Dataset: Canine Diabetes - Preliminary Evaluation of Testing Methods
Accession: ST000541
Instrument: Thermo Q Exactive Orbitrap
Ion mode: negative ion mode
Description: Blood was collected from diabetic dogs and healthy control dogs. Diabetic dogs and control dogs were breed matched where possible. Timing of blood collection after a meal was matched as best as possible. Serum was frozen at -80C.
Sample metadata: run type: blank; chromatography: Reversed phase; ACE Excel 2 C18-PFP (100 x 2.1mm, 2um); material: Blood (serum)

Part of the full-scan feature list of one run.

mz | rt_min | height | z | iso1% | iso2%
89.0769 | 6.06 | 3.2e4 | - | - | -
92.0250 | 6.08 | 1.6e5 | - | - | -
211.9811 | 6.08 | 5.1e4 | - | - | -
131.0350 | 6.09 | 1.2e5 | 1 | 6 | -
206.9725 | 6.10 | 3.9e4 | - | - | -
155.0098 | 6.11 | 7.1e4 | - | - | -
89.0753 | 6.12 | 5.4e4 | - | - | -
88.9009 | 6.12 | 4.3e4 | - | - | -
158.0094 | 6.13 | 7.0e4 | - | - | -
92.0250 | 6.15 | 1.8e5 | - | - | -
99.0197 | 6.15 | 1.1e5 | - | - | -
103.0034 | 6.16 | 2.9e5 | - | - | -
89.0753 | 6.17 | 4.1e4 | - | - | -
103.0146 | 6.17 | 1.4e5 | - | - | -
89.0101 | 6.18 | 1.5e5 | - | - | -
112.0039 | 6.19 | 1.5e5 | - | - | -
92.0250 | 6.19 | 1.8e5 | - | - | -
101.0242 | 6.20 | 6.0e4 | - | - | -
159.0662 | 6.21 | 1.7e5 | - | - | -
195.8109 | 6.21 | 3.3e4 | - | - | -
97.0654 | 6.21 | 3.4e4 | - | - | -
231.0257 | 6.22 | 4.6e4 | - | - | -
92.0066 | 6.22 | 2.4e5 | - | - | -
99.0197 | 6.23 | 1.1e5 | - | - | -
117.0193 | 6.23 | 5.3e4 | - | - | -
185.0203 | 6.23 | 3.7e4 | - | - | -
146.0096 | 6.23 | 9.8e4 | - | - | -
92.0250 | 6.24 | 1.8e5 | - | - | -
139.0149 | 6.26 | 8.0e4 | - | - | -
148.9439 | 6.26 | 6.6e4 | - | - | -
90.9800 | 6.26 | 3.8e4 | - | - | -
300.0493 | 6.27 | 9.0e4 | - | - | -
316.0219 | 6.27 | 3.2e4 | - | - | -
238.0791 | 6.27 | 1.5e5 | - | - | -
164.0717 | 6.27 | 3.5e4 | - | - | -
199.9812 | 6.28 | 5.6e4 | - | - | -
187.0359 | 6.30 | 8.2e4 | - | - | -
201.0150 | 6.30 | 6.7e4 | - | - | -
99.0197 | 6.31 | 1.4e5 | - | - | -
115.9989 | 6.31 | 6.8e4 | - | - | -
92.0250 | 6.31 | 2.1e5 | - | - | -
197.8079 | 6.31 | 3.1e4 | - | - | -
115.0148 | 6.31 | 6.7e4 | - | - | -
224.9627 | 6.36 | 6.0e4 | - | - | -
92.0250 | 6.36 | 2.0e5 | - | - | -
88.9654 | 6.36 | 1.2e5 | - | - | -
90.9803 | 6.36 | 3.6e4 | - | - | -
142.0146 | 6.37 | 8.3e4 | - | - | -
92.0250 | 6.39 | 2.0e5 | - | - | -
88.8992 | 6.39 | 3.4e4 | - | - | -
90.9800 | 6.41 | 3.7e4 | - | - | -
89.0752 | 6.42 | 3.6e4 | - | - | -
92.0250 | 6.43 | 2.0e5 | - | - | -
88.9656 | 6.47 | 1.0e5 | - | - | -
127.9993 | 6.48 | 3.9e4 | - | - | -
92.0250 | 6.49 | 2.1e5 | - | - | -
86.0072 | 6.49 | 3.9e4 | - | - | -
226.0469 | 6.49 | 3.3e4 | - | - | -
98.0245 | 6.49 | 2.1e5 | 1 | 5 | -
157.0254 | 6.49 | 1.4e5 | - | - | -
129.0306 | 6.49 | 9.4e4 | - | - | -
160.0250 | 6.49 | 4.7e4 | - | - | -
75.0082 | 6.50 | 1.7e5 | - | - | -
132.0302 | 6.50 | 1.5e5 | - | - | -
102.0194 | 6.50 | 1.3e5 | - | - | -
127.0150 | 6.50 | 1.2e5 | - | - | -
171.0411 | 6.50 | 1.1e5 | - | - | -
138.0309 | 6.50 | 1.1e5 | - | - | -
126.0197 | 6.50 | 7.4e4 | - | - | -
242.0418 | 6.50 | 4.4e4 | - | - | -
215.0310 | 6.50 | 3.8e4 | - | - | -
114.0196 | 6.50 | 2.2e5 | - | - | -
118.0145 | 6.50 | 1.8e5 | - | - | -
173.0455 | 6.50 | 1.5e5 | 1 | 9 | -
144.0302 | 6.50 | 8.5e4 | - | - | -
90.9804 | 6.50 | 4.1e4 | - | - | -
145.0255 | 6.50 | 4.0e4 | - | - | -
112.0151 | 6.50 | 3.1e4 | - | - | -
92.0066 | 6.51 | 2.3e5 | - | - | -
99.0197 | 6.51 | 1.4e5 | - | - | -
82.9714 | 6.51 | 7.4e4 | - | - | -
91.0261 | 6.52 | 3.8e4 | - | - | -
169.0254 | 6.52 | 1.1e5 | - | - | -
92.0250 | 6.53 | 2.1e5 | - | - | -
89.0752 | 6.53 | 3.1e4 | - | - | -
96.9598 | 6.57 | 7.2e4 | - | - | -
84.9903 | 6.60 | 1.6e5 | - | - | -
89.0752 | 6.60 | 3.8e4 | - | - | -
99.0197 | 6.61 | 1.4e5 | - | - | -
97.0404 | 6.63 | 6.7e4 | - | - | -
86.0243 | 6.63 | 6.6e4 | - | - | -
159.0410 | 6.64 | 3.9e4 | - | - | -
153.0305 | 6.65 | 9.5e4 | - | - | -
89.0100 | 6.65 | 8.7e4 | - | - | -
96.9599 | 6.65 | 7.9e4 | - | - | -
234.0961 | 6.70 | 5.4e4 | - | - | -
156.0414 | 6.71 | 4.5e4 | - | - | -
113.0355 | 6.72 | 1.9e5 | - | - | -
99.0197 | 6.72 | 1.4e5 | - | - | -
90.9801 | 6.72 | 3.6e4 | - | - | -
143.0461 | 6.73 | 6.7e4 | - | - | -
143.0713 | 6.75 | 1.8e5 | 1 | 9 | -
187.0612 | 6.75 | 4.9e4 | - | - | -
137.0356 | 6.76 | 1.1e5 | - | - | -
234.0962 | 6.77 | 1.1e5 | 1 | 16 | -
96.0088 | 6.77 | 9.2e4 | - | - | -
158.8466 | 6.78 | 3.3e4 | - | - | -
198.0519 | 6.79 | 3.5e4 | - | - | -
123.0201 | 6.80 | 1.2e5 | - | - | -
238.0912 | 6.81 | 5.5e4 | - | - | -
89.0751 | 6.81 | 3.1e4 | - | - | -
92.0250 | 6.81 | 2.0e5 | - | - | -
99.0197 | 6.81 | 1.5e5 | - | - | -
183.0409 | 6.81 | 3.6e4 | - | - | -
100.0401 | 6.82 | 3.7e4 | - | - | -
146.9611 | 6.82 | 2.7e5 | - | - | -
178.9773 | 6.82 | 7.9e4 | - | - | -
84.9903 | 6.82 | 1.5e5 | - | - | -
88.9662 | 6.82 | 6.0e4 | - | - | -
157.0506 | 6.84 | 2.4e5 | 1 | 6 | -
89.0103 | 6.85 | 6.8e4 | - | - | -
199.0069 | 6.85 | 5.1e4 | - | - | -
92.9277 | 6.87 | 6.2e4 | - | - | -
234.0962 | 6.87 | 1.0e5 | 1 | 17 | -
290.0839 | 6.87 | 3.6e4 | 1 | 25 | -
90.9813 | 6.87 | 3.4e4 | - | - | -
168.0414 | 6.90 | 5.2e4 | - | - | -
180.0414 | 6.90 | 6.6e4 | - | - | -
127.0401 | 6.92 | 1.2e5 | - | - | -
111.0199 | 6.92 | 1.6e5 | - | - | -
124.0278 | 6.92 | 3.6e4 | - | - | -
92.0250 | 6.93 | 1.9e5 | - | - | -
95.0247 | 6.93 | 6.7e4 | - | - | -
110.0246 | 6.94 | 6.3e4 | - | - | -
99.0085 | 6.95 | 3.5e4 | - | - | -
155.9914 | 6.95 | 6.3e4 | - | - | -
92.9276 | 6.97 | 6.2e4 | - | - | -
210.0520 | 6.98 | 3.7e4 | - | - | -
91.0296 | 6.98 | 3.5e4 | - | - | -
128.0353 | 6.99 | 5.3e4 | - | - | -
90.9803 | 7.00 | 3.5e4 | - | - | -
219.0875 | 7.00 | 3.2e4 | - | - | -
99.0197 | 7.01 | 1.3e5 | - | - | -
182.0570 | 7.02 | 4.8e4 | - | - | -
168.8362 | 7.02 | 3.1e4 | - | - | -
125.0357 | 7.03 | 1.8e5 | - | - | -
119.0251 | 7.03 | 5.0e4 | - | - | -
93.0074 | 7.04 | 1.0e5 | - | - | -
96.0088 | 7.04 | 8.5e4 | - | - | -
167.0325 | 7.04 | 1.1e5 | - | - | -
213.0380 | 7.04 | 7.5e4 | - | - | -
229.0028 | 7.04 | 5.6e4 | - | - | -
235.0201 | 7.04 | 3.5e4 | - | - | -
263.9971 | 7.06 | 4.2e4 | - | - | -
265.9951 | 7.06 | 4.6e4 | - | - | -
164.8360 | 7.08 | 1.3e5 | - | - | -
96.9599 | 7.09 | 7.3e4 | - | - | -
129.0558 | 7.10 | 6.2e4 | - | - | -
150.0309 | 7.10 | 4.2e4 | - | - | -
227.1037 | 7.11 | 4.8e4 | - | - | -
96.0088 | 7.11 | 8.2e4 | - | - | -
97.0404 | 7.11 | 7.5e4 | - | - | -
90.9922 | 7.12 | 1.2e5 | - | - | -
141.0306 | 7.14 | 2.5e5 | - | - | -
155.0462 | 7.14 | 6.7e4 | - | - | -
280.1017 | 7.14 | 6.2e4 | - | - | -
120.0204 | 7.14 | 3.5e4 | - | - | -
84.0280 | 7.15 | 4.0e4 | - | - | -
92.0250 | 7.16 | 1.8e5 | - | - | -
231.0875 | 7.18 | 3.2e4 | - | - | -
209.0091 | 7.19 | 4.2e4 | - | - | -
90.9801 | 7.19 | 3.7e4 | - | - | -
108.0202 | 7.19 | 8.8e4 | - | - | -
88.9657 | 7.19 | 4.2e4 | - | - | -
91.0295 | 7.19 | 3.5e4 | - | - | -
107.0249 | 7.20 | 1.3e5 | - | - | -
95.0247 | 7.20 | 7.5e4 | - | - | -
164.0466 | 7.20 | 6.6e4 | - | - | -
194.0569 | 7.20 | 3.7e4 | - | - | -
110.0359 | 7.20 | 6.8e4 | - | - | -
121.0408 | 7.21 | 4.8e4 | - | - | -
126.0309 | 7.22 | 5.8e4 | - | - | -
179.0573 | 7.22 | 3.5e4 | - | - | -
219.0873 | 7.23 | 1.8e5 | 1 | 8 | -
139.0513 | 7.24 | 3.3e4 | - | - | -
124.0516 | 7.24 | 7.3e4 | - | - | -
127.0513 | 7.25 | 8.7e4 | - | - | -
170.0571 | 7.25 | 3.2e4 | - | - | -
122.0361 | 7.25 | 1.6e5 | - | - | -
135.0201 | 7.25 | 3.8e4 | - | - | -
99.0197 | 7.26 | 1.1e5 | - | - | -
88.9661 | 7.26 | 3.6e4 | - | - | -
90.9810 | 7.26 | 3.6e4 | - | - | -
134.0361 | 7.26 | 7.1e4 | - | - | -
116.0352 | 7.27 | 1.1e5 | - | - | -
92.0250 | 7.27 | 1.6e5 | - | - | -
201.0770 | 7.27 | 3.1e4 | - | - | -
123.9021 | 7.28 | 1.7e5 | - | - | -
125.8999 | 7.28 | 1.0e5 | - | - | -
114.9362 | 7.28 | 6.0e4 | - | - | -
